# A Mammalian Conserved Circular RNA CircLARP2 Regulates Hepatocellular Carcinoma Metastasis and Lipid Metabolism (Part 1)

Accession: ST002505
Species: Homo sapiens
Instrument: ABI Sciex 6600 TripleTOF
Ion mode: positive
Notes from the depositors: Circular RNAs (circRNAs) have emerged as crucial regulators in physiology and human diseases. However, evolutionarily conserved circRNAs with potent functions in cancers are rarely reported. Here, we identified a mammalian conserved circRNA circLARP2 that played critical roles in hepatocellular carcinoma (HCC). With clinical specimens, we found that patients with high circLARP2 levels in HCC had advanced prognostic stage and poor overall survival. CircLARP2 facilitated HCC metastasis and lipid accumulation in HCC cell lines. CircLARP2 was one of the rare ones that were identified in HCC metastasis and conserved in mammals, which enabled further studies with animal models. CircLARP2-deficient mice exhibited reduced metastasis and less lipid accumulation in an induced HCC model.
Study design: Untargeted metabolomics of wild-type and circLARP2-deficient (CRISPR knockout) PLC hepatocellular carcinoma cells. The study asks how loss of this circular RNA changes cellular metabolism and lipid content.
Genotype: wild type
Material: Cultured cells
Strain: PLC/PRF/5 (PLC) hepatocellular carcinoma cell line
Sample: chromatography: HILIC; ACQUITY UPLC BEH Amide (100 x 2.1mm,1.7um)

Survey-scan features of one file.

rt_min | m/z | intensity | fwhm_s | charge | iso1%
17.48 | 1008.8845 | 2.1e6 | 6 | - | -
17.49 | 1268.1247 | 8.9e6 | 6 | 1 | 110
17.49 | 383.3661 | 1.9e6 | 6 | - | -
17.50 | 957.7858 | 1.3e7 | 8 | 1 | 59
17.50 | 832.7736 | 1.3e7 | 8 | - | -
17.50 | 1017.9350 | 8.7e6 | 4 | 1 | 72
17.50 | 983.8024 | 7.3e6 | 6 | - | -
17.50 | 561.4865 | 7.1e6 | 7 | 1 | 38
17.50 | 1294.1380 | 5.6e6 | 3 | 1 | 114
17.50 | 649.5884 | 4.8e6 | 3 | - | -
17.50 | 818.7572 | 3.5e6 | 2 | - | -
17.50 | 896.8050 | 3.1e6 | 3 | - | -
17.50 | 585.5230 | 2.7e6 | 3 | - | -
17.50 | 587.5018 | 2.7e6 | 4 | - | -
17.50 | 844.7740 | 2.5e6 | 3 | - | -
17.51 | 1004.8606 | 2.4e7 | 5 | 1 | 67
17.51 | 940.8295 | 2.3e7 | 5 | 1 | 71
17.51 | 913.7590 | 2.2e7 | 3 | 1 | 71
17.51 | 615.5335 | 1.6e7 | 5 | 1 | 48
17.51 | 919.7691 | 1.3e7 | 4 | 1 | 54
17.51 | 697.5880 | 1.3e7 | 4 | - | -
17.51 | 589.5539 | 1.0e7 | 3 | 1 | 41
17.51 | 1315.1992 | 9.7e6 | 4 | 1 | 99
17.51 | 635.5387 | 8.6e6 | 4 | 1 | 41
17.51 | 1067.9411 | 4.7e6 | 3 | 1 | 80
17.51 | 939.7722 | 4.2e6 | 3 | 1 | 75
17.51 | 559.5072 | 3.3e6 | 4 | - | -
17.51 | 1320.1553 | 2.9e6 | 3 | - | -
17.51 | 761.5858 | 2.6e6 | 9 | - | -
17.51 | 788.6143 | 2.2e6 | 3 | - | -
17.51 | 970.8759 | 1.8e6 | 3 | - | -
17.53 | 537.5231 | 2.8e7 | 4 | 1 | 41
17.53 | 609.5224 | 2.4e7 | 4 | 1 | 49
17.53 | 936.8338 | 2.2e7 | 4 | 1 | 52
17.53 | 891.7763 | 1.8e7 | 4 | 1 | 64
17.53 | 692.6327 | 1.2e7 | 5 | 1 | 54
17.53 | 599.5021 | 9.0e6 | 15 | 1 | 34
17.53 | 887.7442 | 8.8e6 | 3 | - | -
17.53 | 923.7433 | 8.8e6 | 8 | 1 | 64
17.53 | 866.7650 | 6.4e6 | 3 | - | -
17.53 | 966.8439 | 5.4e6 | 4 | 1 | 64
17.53 | 968.8585 | 4.7e6 | 3 | - | -
17.53 | 311.2361 | 2.6e6 | 3 | - | -
17.53 | 613.5550 | 2.4e6 | 4 | - | -
17.53 | 897.7311 | 9.4e6 | 11 | 1 | 57
17.53 | 865.7573 | 6.2e6 | 4 | - | -
17.53 | 921.8098 | 4.0e6 | 3 | - | -
17.54 | 625.5172 | 2.4e7 | 5 | 1 | 51
17.54 | 972.8942 | 1.0e7 | 8 | 1 | 85
17.54 | 962.8989 | 5.6e6 | 9 | - | -
17.54 | 1741.5270 | 4.7e6 | 2 | - | -
17.55 | 986.9064 | 1.6e7 | 7 | 1 | 62
17.55 | 1761.5821 | 7.7e6 | 7 | 1 | 155
17.56 | 859.7707 | 2.3e7 | 6 | 1 | 59
17.56 | 1735.5667 | 1.5e7 | 6 | 1 | 145
17.56 | 959.8778 | 6.4e6 | 12 | - | -
17.58 | 885.7875 | 2.2e7 | 6 | 1 | 75
17.58 | 934.8737 | 1.1e7 | 9 | - | -
17.58 | 313.2729 | 7.3e6 | 13 | - | -
17.58 | 833.7606 | 6.1e6 | 3 | - | -
17.58 | 265.2519 | 5.6e6 | 7 | - | -
17.59 | 960.8923 | 2.5e7 | 8 | 1 | 53
17.59 | 1709.5504 | 1.6e7 | 5 | 1 | 105
17.59 | 947.8820 | 1.1e7 | 11 | - | -
17.61 | 339.2888 | 1.2e7 | 10 | 1 | 26
17.61 | 1683.5339 | 6.1e6 | 6 | - | -
17.62 | 935.8791 | 7.7e6 | 7 | - | -
17.63 | 217.9075 | 3.9e6 | 9 | - | -
17.63 | 830.7262 | 2.9e6 | 3 | - | -
17.63 | 630.6159 | 3.1e6 | 3 | - | -
17.64 | 871.7154 | 4.7e6 | 10 | - | -
17.65 | 855.7400 | 2.7e7 | 10 | 1 | 66
17.65 | 908.7689 | 2.6e7 | 6 | 1 | 39
17.65 | 611.5388 | 1.7e7 | 4 | 1 | 39
17.65 | 893.7904 | 9.9e6 | 3 | - | -
17.65 | 849.7710 | 6.0e6 | 7 | - | -
17.65 | 966.8446 | 5.4e6 | 3 | - | -
17.65 | 898.7308 | 5.3e6 | 4 | - | -
17.65 | 266.2835 | 4.3e6 | 2 | - | -
17.66 | 806.7578 | 1.8e7 | 5 | 1 | 53
17.66 | 933.7863 | 1.5e7 | 5 | 1 | 43
17.66 | 867.7747 | 6.8e6 | 4 | - | -
17.66 | 922.8210 | 6.2e6 | 4 | 1 | 77
17.66 | 243.2102 | 4.8e6 | 4 | - | -
17.67 | 749.6188 | 1.8e7 | 4 | 1 | 67
17.67 | 654.6175 | 6.1e6 | 3 | - | -
17.67 | 837.7304 | 5.4e6 | 4 | - | -
17.67 | 585.5230 | 4.7e6 | 4 | - | -
17.67 | 240.2679 | 4.5e6 | 4 | - | -
17.67 | 257.2257 | 4.2e6 | 4 | - | -
17.67 | 863.7434 | 3.8e6 | 5 | - | -
17.67 | 259.2415 | 3.0e6 | 3 | - | -
17.67 | 287.2724 | 3.0e6 | 4 | - | -
17.67 | 201.1632 | 2.5e6 | 3 | - | -
17.67 | 573.4861 | 2.1e6 | 4 | - | -
17.68 | 858.7892 | 2.8e7 | 5 | 1 | 64
17.68 | 957.8635 | 2.0e7 | 6 | - | -
17.68 | 1004.8610 | 5.5e6 | 5 | 1 | 69
17.68 | 217.1065 | 1.8e6 | 9 | - | -
17.69 | 566.5214 | 2.3e7 | 8 | 1 | 18
17.69 | 775.6341 | 1.1e7 | 3 | 1 | 65
17.69 | 655.5642 | 9.5e6 | 6 | 1 | 56
17.69 | 1081.9589 | 8.7e6 | 7 | 1 | 72
17.69 | 941.7890 | 8.7e6 | 9 | 1 | 45
17.69 | 841.7533 | 6.8e6 | 8 | - | -
17.69 | 959.8031 | 6.4e6 | 5 | - | -
17.69 | 822.7518 | 3.4e6 | 21 | - | -
17.69 | 663.5686 | 2.9e6 | 4 | - | -
17.69 | 547.4706 | 2.5e6 | 9 | - | -
17.71 | 637.5541 | 1.1e7 | 4 | 1 | 50
17.71 | 873.7913 | 4.6e6 | 6 | - | -
17.71 | 937.7578 | 4.5e6 | 5 | - | -
17.71 | 681.5770 | 4.2e6 | 10 | - | -
17.71 | 921.7843 | 2.6e7 | 7 | 1 | 64
17.71 | 974.9073 | 9.2e6 | 6 | 1 | 74
17.71 | 911.7473 | 6.9e6 | 6 | 1 | 73
17.71 | 964.8652 | 6.8e6 | 9 | 1 | 66
17.71 | 1000.9250 | 4.6e6 | 6 | - | -
17.71 | 985.8175 | 3.9e6 | 6 | - | -
17.72 | 869.7541 | 2.7e7 | 7 | 1 | 53
17.72 | 817.7627 | 2.3e7 | 7 | 1 | 67
17.72 | 523.4713 | 1.7e7 | 14 | 1 | 43
17.72 | 791.7464 | 1.7e7 | 6 | 1 | 51
17.72 | 677.5486 | 1.3e7 | 6 | 1 | 51
17.72 | 628.5365 | 9.4e6 | 8 | - | -
17.72 | 900.8013 | 5.5e6 | 7 | 1 | 55
17.72 | 961.8389 | 5.1e6 | 6 | - | -
17.72 | 899.8089 | 4.1e6 | 6 | - | -
17.72 | 1035.9091 | 2.6e6 | 5 | - | -
17.72 | 989.8590 | 2.0e6 | 5 | - | -
17.72 | 419.3146 | 1.7e6 | 5 | - | -
17.73 | 649.5174 | 2.5e7 | 5 | 1 | 51
17.73 | 939.7735 | 4.9e6 | 5 | 1 | 81
17.73 | 948.8883 | 4.8e6 | 16 | 1 | 58
17.73 | 843.7378 | 3.2e6 | 7 | 1 | 74
17.73 | 1682.5523 | 2.9e6 | 3 | - | -
17.73 | 938.7643 | 2.7e6 | 6 | - | -
17.73 | 1713.5341 | 2.6e6 | 3 | - | -
17.73 | 1708.5746 | 2.3e6 | 3 | - | -
17.75 | 908.8081 | 1.8e7 | 5 | 1 | 65
17.75 | 782.7577 | 1.7e7 | 5 | 1 | 58
17.75 | 623.5018 | 1.4e7 | 5 | 1 | 51
17.75 | 643.5645 | 1.0e7 | 5 | 1 | 47
17.75 | 1687.5142 | 3.7e6 | 3 | - | -
17.75 | 645.5787 | 3.6e6 | 6 | - | -
17.75 | 765.7310 | 3.5e6 | 4 | 1 | 56
17.75 | 868.8165 | 3.4e6 | 6 | - | -
17.75 | 829.7023 | 2.8e6 | 5 | - | -
17.75 | 707.5947 | 2.4e6 | 4 | - | -
17.76 | 813.7283 | 2.4e7 | 6 | 1 | 58
17.76 | 888.8367 | 1.9e7 | 6 | 1 | 59
17.76 | 843.7779 | 1.2e7 | 6 | 1 | 72
17.76 | 1032.8925 | 1.2e7 | 5 | 1 | 78
17.76 | 885.7296 | 4.1e6 | 7 | 1 | 52
17.76 | 913.7553 | 2.8e6 | 7 | 1 | 78
17.76 | 522.3545 | 2.3e6 | 4 | - | -
17.77 | 865.7611 | 1.4e7 | 7 | 1 | 55
17.77 | 787.7132 | 5.5e6 | 4 | 1 | 59
17.77 | 338.3409 | 1.9e6 | 10 | - | -
17.77 | 279.2313 | 1.8e6 | 4 | - | -
17.78 | 563.5035 | 2.8e7 | 8 | 1 | 48
17.78 | 653.5487 | 2.3e7 | 6 | 1 | 46
17.78 | 679.5645 | 2.1e7 | 4 | 1 | 41
17.78 | 627.5332 | 2.1e7 | 9 | - | -
17.78 | 846.7889 | 1.8e7 | 4 | 1 | 57
17.78 | 820.7737 | 1.1e7 | 3 | 1 | 52
17.78 | 962.8515 | 1.1e7 | 8 | 1 | 71
17.78 | 970.8753 | 1.1e7 | 6 | 1 | 50
17.78 | 695.5745 | 6.3e6 | 3 | 1 | 47
17.78 | 383.3661 | 6.0e6 | 3 | - | -
17.78 | 915.7744 | 5.9e6 | 10 | - | -
17.78 | 947.8014 | 5.6e6 | 4 | 1 | 60
17.78 | 924.8349 | 5.3e6 | 10 | 1 | 61
17.78 | 760.5832 | 5.0e6 | 13 | 1 | 57
17.78 | 898.8197 | 3.6e6 | 9 | - | -
17.78 | 851.7437 | 3.2e6 | 4 | - | -
17.78 | 915.8524 | 2.8e6 | 4 | - | -
17.78 | 269.2104 | 2.5e6 | 10 | - | -
17.78 | 758.6782 | 2.4e6 | 2 | - | -
17.78 | 951.8543 | 2.3e6 | 3 | - | -
17.78 | 896.8786 | 2.3e6 | 3 | - | -
17.78 | 994.8768 | 2.2e6 | 3 | - | -
17.79 | 912.8356 | 2.1e7 | 13 | 1 | 61
17.79 | 1324.1845 | 1.5e7 | 3 | 1 | 103
17.79 | 968.8619 | 1.3e7 | 4 | 1 | 69
17.79 | 872.8049 | 7.6e6 | 4 | 1 | 67
17.79 | 573.4862 | 2.0e6 | 3 | - | -
17.79 | 521.4556 | 1.8e6 | 9 | - | -
17.79 | 616.5368 | 1.8e6 | 2 | - | -
17.79 | 600.6063 | 1.7e6 | 2 | - | -
17.80 | 613.5542 | 1.1e7 | 4 | 1 | 47
17.80 | 381.3505 | 5.1e6 | 4 | - | -
17.81 | 591.5677 | 1.3e7 | 3 | 1 | 34
17.81 | 577.5539 | 6.0e6 | 3 | - | -
17.81 | 663.4523 | 4.5e6 | 206 | - | -
17.81 | 870.7980 | 3.3e6 | 5 | - | -
17.82 | 935.8019 | 2.6e7 | 10 | - | -
17.82 | 203.1790 | 2.2e7 | 5 | 1 | 19
17.82 | 217.1946 | 1.8e7 | 5 | - | -
17.82 | 219.2102 | 1.8e7 | 5 | - | -
